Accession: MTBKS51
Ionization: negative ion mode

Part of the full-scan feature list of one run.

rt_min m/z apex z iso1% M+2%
13.29 187.852 5.1e0 - - -
13.30 178.989 7.1e0 - - -
13.30 279.161 6.4e0 - - -
13.31 815.495 2.2e1 - - -
13.32 137.012 2.6e1 - - -
13.32 118.993 5.1e0 - - -
13.33 183.861 6.0e0 - - -
13.34 787.462 1.1e1 - - -
13.34 174.865 1.5e1 - - -
13.34 299.263 6.1e0 - - -
13.36 172.865 1.0e1 - - -
13.36 593.151 7.1e0 - - -
13.37 137.010 2.8e1 - - -
13.37 146.933 9.5e0 - - -
13.38 200.857 2.3e1 - - -
13.39 309.173 2.2e1 - - -
13.39 134.898 1.9e1 - - -
13.39 101.935 1.7e1 - - -
13.39 145.931 1.3e1 - - -
13.39 201.862 9.8e0 - - -
13.39 162.984 8.1e0 - - -
13.39 136.894 9.1e0 - - -
13.40 741.466 2.2e1 - - -
13.41 137.012 2.3e1 - - -
13.41 344.873 7.1e0 - - -
13.42 705.443 3.5e1 1 51 -
13.42 128.930 1.2e1 - - -
13.42 299.274 7.1e0 - - -
13.44 681.451 2.0e1 - - -
13.44 641.427 1.1e1 - - -
13.45 102.944 2.1e1 - - -
13.45 206.975 1.1e1 - - -
13.46 113.926 1.2e1 - - -
13.48 114.939 2.5e1 - - -
13.48 123.908 6.1e0 - - -
13.49 705.457 4.0e1 - - -
13.50 117.929 4.1e1 - - -
13.50 137.009 2.2e1 - - -
13.50 200.861 1.9e1 - - -
13.50 707.471 6.3e1 - - -
13.50 599.338 5.1e0 - - -
13.51 815.502 3.4e1 - - -
13.51 101.935 1.7e1 - - -
13.54 486.297 2.6e1 - - -
13.54 429.809 9.1e0 - - -
13.55 276.804 6.1e0 - - -
13.56 741.447 2.0e1 - - -
13.56 816.494 1.7e1 - - -
13.56 742.466 1.3e1 - - -
13.57 112.988 1.6e1 - - -
13.58 117.930 4.2e1 - - -
13.59 199.859 2.5e1 - - -
13.59 325.189 1.4e1 - - -
13.60 173.878 6.1e0 - - -
13.61 685.478 3.6e1 - - -
13.61 142.948 6.1e0 - - -
13.61 216.854 1.3e1 - - -
13.61 136.895 1.0e1 - - -
13.63 118.934 9.1e0 - - -
13.64 713.166 1.0e1 - - -
13.65 705.446 4.5e1 1 42 -
13.66 114.939 2.5e1 - - -
13.66 137.010 2.4e1 - - -
13.66 128.931 1.1e1 - - -
13.66 142.944 9.1e0 - - -
13.66 184.872 8.1e0 - - -
13.67 162.977 1.0e1 - - -
13.67 200.861 2.1e1 - - -
13.67 706.470 1.9e1 - - -
13.67 743.472 1.7e1 - - -
13.67 216.858 1.4e1 - - -
13.67 325.180 1.1e1 - - -
13.67 123.904 5.1e0 - - -
13.68 485.287 6.5e1 - - -
13.68 134.897 2.6e1 - - -
13.68 112.987 1.5e1 - - -
13.68 175.872 6.1e0 - - -
13.69 102.941 2.6e1 - - -
13.69 199.856 2.3e1 - - -
13.70 176.858 1.2e1 - - -
13.70 129.934 1.2e1 - - -
13.70 637.157 9.1e0 - - -
13.70 169.879 7.1e0 - - -
13.72 815.503 2.8e1 - - -
13.72 686.489 2.1e1 - - -
13.72 325.187 1.1e1 - - -
13.72 486.279 2.2e1 - - -
13.72 216.853 1.5e1 - - -
13.73 137.013 2.5e1 - - -
13.73 176.863 1.1e1 - - -
13.74 183.020 7.1e0 - - -
13.76 118.932 1.4e1 - - -
13.77 742.489 1.3e1 - - -
13.78 200.858 2.5e1 - - -
13.78 134.894 2.2e1 - - -
13.79 741.474 2.7e1 - - -
13.79 272.796 1.5e1 - - -
13.80 685.484 4.5e1 - - -
13.80 183.013 7.1e0 - - -
13.81 125.931 3.9e1 - - -
13.81 816.500 1.8e1 - - -
13.81 113.928 1.5e1 - - -
13.81 146.938 1.1e1 - - -
13.83 855.427 8.1e0 - - -
13.83 476.182 7.8e0 - - -
13.84 713.175 1.4e1 - - -
13.84 197.867 7.7e0 - - -
13.85 216.855 1.8e1 - - -
13.86 451.324 1.6e1 - - -
13.86 128.930 8.1e0 - - -
13.88 134.899 1.9e1 - - -
13.88 145.928 9.1e0 - - -
13.89 174.870 2.6e1 - - -
13.89 102.945 1.9e1 - - -
13.89 113.931 1.5e1 - - -
13.89 634.330 6.1e0 - - -
13.89 326.197 5.1e0 - - -
13.89 137.012 2.4e1 - - -
13.89 353.204 1.8e1 - - -
13.89 172.866 1.7e1 - - -
13.89 635.360 5.1e0 - - -
13.90 686.473 2.1e1 - - -
13.90 639.364 7.1e0 - - -
13.92 708.477 3.9e1 - - -
13.92 467.278 8.4e0 - - -
13.92 197.857 8.1e0 - - -
13.93 114.937 2.8e1 - - -
13.93 681.439 2.5e1 - - -
13.94 102.933 1.6e1 - - -
13.94 859.445 7.1e0 - - -
13.94 172.868 1.3e1 - - -
13.94 518.956 7.1e0 - - -
13.95 708.465 4.9e1 - - -
13.96 101.933 2.7e1 - - -
13.96 176.863 1.2e1 - - -
13.97 685.477 3.5e1 - - -
13.97 293.175 6.1e0 - - -
13.98 200.860 2.7e1 - - -
13.98 102.947 1.9e1 - - -
13.98 184.866 9.1e0 - - -
13.99 741.465 2.3e1 - - -
13.99 134.894 1.8e1 - - -
13.99 270.874 8.1e0 - - -
14.00 465.333 1.1e1 - - -
14.01 705.451 3.8e1 - - -
14.01 174.862 2.0e1 - - -
14.02 815.498 3.8e1 - - -
14.02 199.854 3.8e1 - - -
14.02 715.432 1.2e1 - - -
14.02 926.213 6.1e0 - - -
14.02 755.436 6.1e0 - - -
14.03 641.404 1.5e1 - - -
14.03 145.921 1.1e1 - - -
14.05 713.176 1.2e1 - - -
14.05 189.859 1.1e1 - - -
14.06 189.853 1.1e1 - - -
14.07 708.478 4.3e1 - - -
14.07 697.484 1.4e1 - - -
14.07 129.934 8.1e0 - - -
14.08 344.869 1.0e1 - - -
14.08 714.182 9.1e0 - - -
14.09 485.279 3.5e1 - - -
14.09 102.943 2.9e1 - - -
14.09 682.424 1.4e1 - - -
14.10 176.862 1.0e1 - - -
14.10 199.857 3.3e1 - - -
14.11 708.467 4.7e1 - - -
14.11 137.009 2.2e1 - - -
14.12 272.790 1.0e1 - - -
14.12 639.344 8.1e0 - - -
14.13 134.893 2.5e1 - - -
14.13 965.776 1.0e1 - - -
14.14 113.931 1.8e1 - - -
14.15 117.929 5.7e1 - - -
14.15 145.925 9.2e0 - - -
14.16 137.012 2.2e1 - - -
14.16 112.986 1.6e1 - - -
14.17 134.896 2.1e1 - - -
14.17 142.941 9.6e0 - - -
14.18 144.926 5.9e1 - - -
14.18 200.863 3.3e1 - - -
14.18 741.457 2.6e1 - - -
14.18 926.229 1.3e1 - - -
14.18 191.865 6.1e0 - - -
14.19 136.895 6.3e0 - - -
14.21 698.492 9.0e0 - - -
14.21 706.450 2.7e1 - - -
14.21 154.952 6.1e0 - - -
14.22 174.869 2.5e1 - - -
14.23 816.495 2.3e1 - - -
14.23 353.194 1.9e1 - - -
14.23 134.899 1.8e1 - - -
14.23 639.372 1.1e1 - - -
14.26 199.855 3.5e1 - - -
14.26 183.015 9.1e0 - - -
14.27 113.927 2.0e1 - - -
14.29 708.477 5.5e1 - - -
14.29 134.896 1.9e1 - - -
14.29 457.810 9.1e0 - - -
14.29 679.400 7.1e0 - - -
14.29 109.944 6.1e0 - - -
14.31 685.471 4.7e1 - - -
14.31 201.857 1.0e1 - - -
14.32 114.939 2.6e1 - - -
14.32 127.934 9.1e0 - - -
14.32 128.934 7.1e0 - - -
14.33 817.479 1.2e1 - - -
14.33 297.800 5.1e0 - - -
14.34 199.858 3.3e1 - - -
14.36 216.855 1.9e1 - - -
14.36 272.790 1.4e1 - - -
14.36 641.385 1.2e1 - - -
14.37 705.454 5.1e1 - - -
14.38 113.928 1.6e1 - - -
14.38 485.289 3.6e1 - - -
14.38 697.482 2.2e1 - - -
14.38 639.371 9.1e0 - - -
14.39 169.880 1.0e1 - - -
14.40 709.478 2.6e1 - - -
14.41 353.211 1.9e1 - - -
14.42 815.496 5.4e1 1 49 -
14.42 682.452 2.0e1 - - -
14.43 128.928 1.1e1 - - -
14.43 127.933 7.1e0 - - -
14.44 174.864 2.0e1 - - -
14.44 136.898 1.5e1 - - -
14.45 686.481 2.0e1 - - -
14.46 681.442 3.2e1 - - -
14.46 741.471 2.6e1 - - -
14.47 200.862 2.9e1 - - -
14.47 329.133 1.7e1 - - -
14.47 113.927 1.7e1 - - -
14.49 742.469 1.2e1 - - -
14.49 353.210 2.5e1 - - -
14.50 200.858 2.9e1 - - -
14.51 270.871 9.1e0 - - -
14.52 706.458 2.5e1 - - -
14.52 714.170 6.1e0 - - -
14.54 325.192 2.4e1 - - -
14.54 451.322 1.8e1 - - -
14.54 118.929 1.7e1 - - -
14.54 641.365 8.1e0 - - -
14.57 199.856 4.9e1 - - -
14.57 325.187 2.5e1 - - -
14.57 145.929 1.6e1 - - -
14.57 917.434 9.4e0 - - -
14.58 485.290 3.3e1 - - -
14.59 216.860 2.3e1 - - -
14.59 113.928 1.4e1 - - -
14.59 176.863 1.2e1 - - -
14.60 685.484 5.1e1 - - -
14.60 199.852 4.6e1 - - -
14.60 705.457 4.5e1 - - -
14.60 465.343 2.3e1 - - -
14.60 713.177 1.6e1 - - -
14.60 174.867 3.1e1 - - -
14.60 831.482 1.1e1 - - -
14.60 762.526 7.1e0 - - -
14.61 112.989 2.4e1 - - -
14.61 102.939 2.3e1 - - -
14.61 274.796 1.3e1 - - -
14.62 134.896 2.2e1 - - -
14.62 409.233 1.0e1 - - -
14.63 657.418 1.3e1 - - -
14.64 112.986 2.6e1 - - -
14.64 171.931 5.6e0 - - -
14.65 815.494 5.1e1 - - -
14.65 104.934 7.1e0 - - -
14.66 114.938 2.9e1 - - -
14.66 965.797 1.7e1 - - -
14.66 172.869 1.2e1 - - -
14.66 183.860 1.1e1 - - -
14.67 102.935 1.9e1 - - -
14.68 815.505 5.7e1 - - -
14.68 741.479 2.6e1 - - -
14.68 201.861 1.5e1 - - -
14.69 410.258 9.1e0 - - -
14.70 409.246 3.2e1 - - -
14.70 706.469 2.4e1 - - -
14.70 274.792 1.6e1 - - -
14.71 705.457 4.7e1 - - -
14.71 697.499 2.1e1 - - -
14.71 127.932 1.1e1 - - -
14.71 125.931 3.7e1 - - -
14.71 709.468 2.5e1 - - -
14.71 687.509 9.1e0 - - -
14.71 145.922 8.1e0 - - -
14.74 451.329 2.8e1 - - -
14.74 817.517 1.8e1 - - -
14.75 708.462 6.5e1 - - -
14.75 144.928 5.1e1 - - -
14.75 200.860 4.2e1 - - -
14.75 136.892 1.5e1 - - -
14.76 685.494 5.0e1 - - -
14.76 184.870 1.6e1 - - -
14.76 137.008 1.6e1 - - -
14.76 172.866 1.3e1 - - -
14.77 283.785 1.3e1 - - -
14.77 966.776 9.0e0 - - -
14.78 711.508 1.9e1 - - -
14.78 145.930 1.4e1 - - -
14.78 572.415 9.1e0 - - -
14.78 808.506 8.1e0 - - -
14.79 816.519 2.9e1 - - -
14.80 817.483 1.1e1 - - -
14.80 599.340 1.1e1 - - -
14.82 681.449 2.9e1 - - -
14.82 102.941 2.8e1 - - -
14.83 137.013 1.5e1 - - -
14.84 451.340 2.7e1 - - -
14.84 118.932 2.2e1 - - -
14.85 741.469 2.8e1 - - -
14.85 743.469 1.5e1 - - -
14.86 713.182 1.9e1 - - -
14.86 104.931 9.1e0 - - -
14.87 145.924 1.3e1 - - -
14.87 980.788 8.1e0 - - -
14.87 172.870 1.4e1 - - -
14.87 715.414 9.1e0 - - -
14.88 127.932 8.1e0 - - -
14.89 817.511 2.3e1 - - -
14.89 706.445 2.2e1 - - -
14.89 136.895 1.3e1 - - -
14.90 741.489 2.0e1 - - -
14.93 669.497 1.5e1 - - -
14.93 711.516 1.3e1 - - -
14.93 172.865 1.0e1 - - -
14.93 183.860 1.0e1 - - -
14.93 126.935 7.1e0 - - -
14.95 276.790 1.5e1 - - -
14.98 685.478 5.4e1 - - -
14.98 965.797 1.8e1 - - -
14.98 925.210 1.7e1 - - -
14.99 485.295 3.3e1 - - -
15.01 817.512 2.2e1 - - -
15.02 184.866 1.8e1 - - -
15.02 283.788 1.7e1 - - -
15.03 705.444 5.6e1 - - -
15.04 681.447 3.5e1 - - -
15.04 274.793 3.2e1 - - -
15.04 176.864 2.0e1 - - -
15.08 685.487 6.4e1 1 41 -
15.08 217.858 2.1e1 - - -
15.08 806.602 1.5e1 - - -
15.09 201.856 2.2e1 - - -
15.09 486.289 1.1e1 - - -
15.09 633.331 1.0e1 - - -
15.10 709.486 4.1e1 - - -
15.10 272.792 2.7e1 - - -
15.10 376.713 1.7e1 - - -
15.11 681.450 4.5e1 - - -
15.11 290.781 1.9e1 - - -
15.12 965.792 2.9e1 - - -
15.12 283.777 1.9e1 - - -
15.13 741.476 2.9e1 - - -
15.13 293.184 2.0e1 - - -
15.13 197.863 1.3e1 - - -
15.13 287.786 1.2e1 - - -
15.14 685.477 6.8e1 - - -
15.14 325.191 3.0e1 - - -
15.14 136.895 1.2e1 - - -
15.15 709.466 3.0e1 - - -
15.15 291.781 1.0e1 - - -
15.15 241.796 8.1e0 - - -
15.15 141.927 1.4e1 - - -
15.16 1119.849 2.0e1 - - -
15.17 125.931 5.3e1 - - -
15.17 686.478 3.9e1 - - -
15.17 198.862 1.6e1 - - -
15.18 705.447 5.6e1 - - -
15.18 197.858 1.6e1 - - -
15.19 376.716 1.7e1 - - -
15.19 102.933 1.6e1 - - -
15.20 134.898 2.9e1 - - -
15.20 293.180 2.5e1 - - -
15.20 174.867 4.1e1 - - -
15.20 290.783 1.5e1 - - -
15.20 614.581 1.1e1 - - -
15.21 804.499 1.1e1 - - -
15.22 145.925 1.6e1 - - -
15.23 806.626 1.5e1 - - -
15.25 216.856 6.4e1 - - -
15.25 685.484 6.3e1 - - -
15.25 184.862 1.9e1 - - -
15.26 114.937 4.2e1 - - -
15.26 965.784 3.5e1 - - -
15.26 817.486 3.1e1 - - -
15.26 145.929 1.8e1 - - -
15.26 325.185 3.5e1 - - -
15.26 167.867 1.4e1 - - -
15.27 201.857 2.8e1 - - -
15.28 1105.843 2.8e1 - - -
15.28 299.782 2.0e1 - - -
15.29 681.436 4.4e1 - - -
15.29 272.796 2.6e1 - - -
15.30 141.930 1.5e1 - - -
15.31 709.482 4.3e1 - - -
15.31 102.939 2.5e1 - - -
15.31 1106.865 1.8e1 - - -
15.31 701.518 1.6e1 - - -
